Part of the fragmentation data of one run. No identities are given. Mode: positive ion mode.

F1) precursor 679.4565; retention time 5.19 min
**0-5%** 136.923 162.857 173.091 273.117 338.234 481.489 513.889 526.966 583.984 610.847 613.676
**5-25%** 601.847 640.288
**60-100%** 679.459

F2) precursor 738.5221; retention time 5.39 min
**25-60%** 314.854 403.241
**60-100%** 153.033 228.024 244.982 327.015 350.908 363.161 625.221 689.998 694.951 696.448 701.052 714.930

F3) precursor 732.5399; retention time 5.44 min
**25-60%** 131.066 369.919 389.008 482.963 503.586 601.100 665.028 716.530
**60-100%** 317.219 332.064 414.724 631.030 680.545 732.546

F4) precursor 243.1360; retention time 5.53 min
**0-5%** 74.928 168.982 225.176 227.950
**5-25%** 80.951 124.121 140.987 156.988 162.005 176.975 194.023 199.040 201.059
**60-100%** 243.133

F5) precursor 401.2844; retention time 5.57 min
**5-25%** 99.990 165.022 195.984 197.132 212.896 251.083 293.028 316.977 351.263 358.037 377.755 382.004 399.294
**60-100%** 401.286

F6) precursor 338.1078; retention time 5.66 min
**5-25%** 95.085 142.111 154.889 235.150 264.935 271.117 275.160 284.947 292.902 314.075 316.865
**25-60%** 244.937 332.901
**60-100%** 338.108

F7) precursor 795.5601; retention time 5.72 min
**60-100%** 245.224 246.961 263.112 334.826 445.279 498.989 538.519 574.702 703.026 710.922 712.949 747.966 776.061 792.031

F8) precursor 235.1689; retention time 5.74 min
**0-5%** 85.028 117.986 133.078 135.006 168.965 170.953 192.964 231.933
**5-25%** 123.046 152.024 179.107 211.097 220.138
**60-100%** 235.172

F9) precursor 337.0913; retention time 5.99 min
**60-100%** 95.084 97.992 122.025 146.974 185.023 223.889 232.032 275.110 290.897 292.133 296.150 328.001 330.942 331.208

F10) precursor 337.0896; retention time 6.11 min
**25-60%** 151.077 170.832 188.927 273.001 281.167 292.918 294.899 310.106 329.301 332.163
**60-100%** 331.185 331.722 335.173 335.222

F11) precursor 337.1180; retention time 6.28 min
**60-100%** 157.024 178.905 229.078 249.185 255.085 258.898 271.090 292.698 298.009 299.084 310.936 311.141 317.197 335.163

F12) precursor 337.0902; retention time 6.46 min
**25-60%** 158.934 192.957 197.981 208.087 222.972 234.056 259.070 260.153 276.953 305.057 318.147
**60-100%** 213.026

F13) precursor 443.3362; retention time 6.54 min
**0-5%** 370.917
**5-25%** 90.983 214.942 245.925 272.939 286.886 331.358 375.939 399.895 415.244 417.822 426.833
**60-100%** 443.331

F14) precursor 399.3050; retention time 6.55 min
**25-60%** 151.100 221.005 312.865 338.017 339.897
**60-100%** 82.943 128.990 223.032 257.837 343.130 359.033 365.101 366.992 397.305

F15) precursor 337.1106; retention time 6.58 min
**5-25%** 80.949 107.074 116.997 230.884 233.098 250.100 271.071 286.014 321.204 331.219
**60-100%** 337.106

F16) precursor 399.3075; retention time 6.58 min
**5-25%** 109.098 115.965 133.974 179.023 206.197 313.031 321.217 331.219 357.254 359.686 368.390 382.395 397.318
**60-100%** 399.313

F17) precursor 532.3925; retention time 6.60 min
**5-25%** 152.896 215.020 258.898 411.873 463.997 465.000 473.239 503.250 506.911 519.128 530.480
**25-60%** 415.023 437.126
**60-100%** 532.394

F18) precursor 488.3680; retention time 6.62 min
**5-25%** 137.013 158.961 176.992 177.986 301.176 303.185 313.331 370.748 401.170 421.323 473.303
**25-60%** 313.283 479.201
**60-100%** 488.367

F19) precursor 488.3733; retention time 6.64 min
**25-60%** 131.003 142.000 158.946 260.889 306.126 307.135 313.266 329.123 364.859 449.277 452.780 483.260
**60-100%** 203.050 378.930

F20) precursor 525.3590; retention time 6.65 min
**5-25%** 154.942 168.096 218.827 339.302 391.979 419.267 421.268 461.876 470.796 509.408 522.828
**25-60%** 341.308 342.311
**60-100%** 525.351

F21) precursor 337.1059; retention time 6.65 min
**5-25%** 85.102 160.921 172.903 174.982 210.898 228.990 258.269 263.036 272.882 277.134 278.083 308.896 334.086
**60-100%** 337.103

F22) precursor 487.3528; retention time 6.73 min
**5-25%** 99.081 190.924 226.916 238.252 273.223 285.054 313.276 322.177 358.810 367.247 443.354 466.989 484.845
**60-100%** 487.360

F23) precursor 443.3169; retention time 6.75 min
**60-100%** 97.065 149.131 163.156 176.938 210.851 233.916 261.041 342.889 379.731 383.115 424.149 428.263 433.787 441.749

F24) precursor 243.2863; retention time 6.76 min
**25-60%** 85.099 86.104 113.134 119.062 163.099 177.915 180.990 184.121 198.147 219.126
**60-100%** 200.156 226.226 243.289

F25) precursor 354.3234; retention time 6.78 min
**25-60%** 111.116 143.899 149.012 149.088 181.098 231.085 238.175 245.040 303.184 329.157
**60-100%** 79.021 184.072 197.986 331.301

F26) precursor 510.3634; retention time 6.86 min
**5-25%** 143.031 161.086 161.136 217.205 300.280 341.315 370.361 371.351 378.811 405.233 474.466 507.379
**25-60%** 369.348
**60-100%** 142.026

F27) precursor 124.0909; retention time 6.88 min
**5-25%** 83.064 83.889 116.970
**60-100%** 124.087

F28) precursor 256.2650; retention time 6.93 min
**5-25%** 85.102 130.117 169.107 170.983 178.934 222.041 235.128
**60-100%** 256.266

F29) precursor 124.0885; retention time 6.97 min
**5-25%** 83.058 114.967 115.969
**60-100%** 124.085

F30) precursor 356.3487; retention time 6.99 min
**5-25%** 97.064 105.074 140.143 172.952 211.018 211.152 237.210 283.281 303.302 331.300 332.305 339.332 356.350
**60-100%** 338.340

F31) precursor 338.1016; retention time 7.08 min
**25-60%** 215.877 219.141 313.209
**60-100%** 80.948 95.090 134.003 134.949 195.939 221.092 246.984 321.299 336.154

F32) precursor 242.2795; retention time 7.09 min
**25-60%** 125.135 213.964
**60-100%** 114.949 127.056 195.245

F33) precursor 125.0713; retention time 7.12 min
**25-60%** 102.970
**60-100%** 84.960

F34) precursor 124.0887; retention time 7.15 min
**0-5%** 83.061 90.951 97.066 99.950 113.967
**5-25%** 92.014 113.035
**60-100%** 124.086

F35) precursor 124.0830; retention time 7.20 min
**0-5%** 90.945 116.968
**5-25%** 84.057 107.060 115.965
**60-100%** 124.086

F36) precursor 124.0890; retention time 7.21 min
**0-5%** 114.961
**5-25%** 83.062 109.024 115.964
**60-100%** 124.086

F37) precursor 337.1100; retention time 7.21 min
**25-60%** 80.949 140.108 179.956 228.973 236.868 258.870 261.228 270.771 335.045 335.223
**60-100%** 137.059 306.244 308.899

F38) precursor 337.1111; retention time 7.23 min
**60-100%** 116.002 191.174 225.828 251.219 318.309 331.210

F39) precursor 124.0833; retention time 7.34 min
**5-25%** 83.062 107.726 115.963
**60-100%** 124.087

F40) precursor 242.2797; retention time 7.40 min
**5-25%** 195.970 198.098 203.002 205.198 227.131
**60-100%** 242.283

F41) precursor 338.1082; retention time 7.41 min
**5-25%** 85.100 200.947 208.969 215.055 258.802 310.176
**25-60%** 109.100 236.968 270.904 278.896
**60-100%** 338.107

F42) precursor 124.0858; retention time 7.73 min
**5-25%** 123.089
**60-100%** 124.088

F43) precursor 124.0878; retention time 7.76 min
**0-5%** 116.970
**5-25%** 79.057 107.047 115.054
**60-100%** 124.087

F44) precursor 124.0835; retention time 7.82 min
**0-5%** 74.937 115.964
**60-100%** 124.086

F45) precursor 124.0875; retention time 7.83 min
**0-5%** 116.969
**60-100%** 124.087

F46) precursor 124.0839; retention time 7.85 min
**0-5%** 101.949
**60-100%** 124.087

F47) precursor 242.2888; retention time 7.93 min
**0-5%** 80.948 133.984 172.979
**5-25%** 85.101 130.963 184.890
**60-100%** 242.285

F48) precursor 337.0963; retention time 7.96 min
**25-60%** 220.889 252.908 254.146 279.120 303.308
**60-100%** 126.025 196.868 200.898 296.159

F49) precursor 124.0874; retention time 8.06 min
**0-5%** 115.966 116.972
**60-100%** 124.087

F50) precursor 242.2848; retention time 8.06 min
**0-5%** 97.101 202.894
**5-25%** 133.969 184.888
**60-100%** 242.282

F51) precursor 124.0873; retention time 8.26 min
**0-5%** 122.986 123.075 123.962 124.035 124.061
**5-25%** 123.091
**60-100%** 124.087

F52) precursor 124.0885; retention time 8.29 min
**0-5%** 115.971
**60-100%** 124.086

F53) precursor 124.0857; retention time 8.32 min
**0-5%** 97.075
**60-100%** 124.087

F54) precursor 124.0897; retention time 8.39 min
**0-5%** 83.059 84.056 101.939 116.952
**60-100%** 124.087

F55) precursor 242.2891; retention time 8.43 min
**60-100%** 99.115 107.967 184.894 220.875 235.877

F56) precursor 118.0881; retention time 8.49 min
**5-25%** 76.933 94.943
**60-100%** 118.085

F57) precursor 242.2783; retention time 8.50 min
**5-25%** 99.119 178.968 200.119 230.986 240.130
**25-60%** 80.950 85.101 182.982
**60-100%** 184.887

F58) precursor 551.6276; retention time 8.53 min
**5-25%** 106.969 184.889 202.014 271.158 282.279 296.327 298.343 366.981 376.373 384.751 387.249 512.320 549.059
**60-100%** 551.633

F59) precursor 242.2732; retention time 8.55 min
**60-100%** 185.098 214.220

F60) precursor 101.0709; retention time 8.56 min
**5-25%** 98.006
**60-100%** 101.071

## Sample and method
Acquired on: impact
Sample: method: C18 reverse phase, ESI positive, Maxis Impact HD; run type: blank
Study: Malawi Legume Study
Keywords: Stool, metabolomics
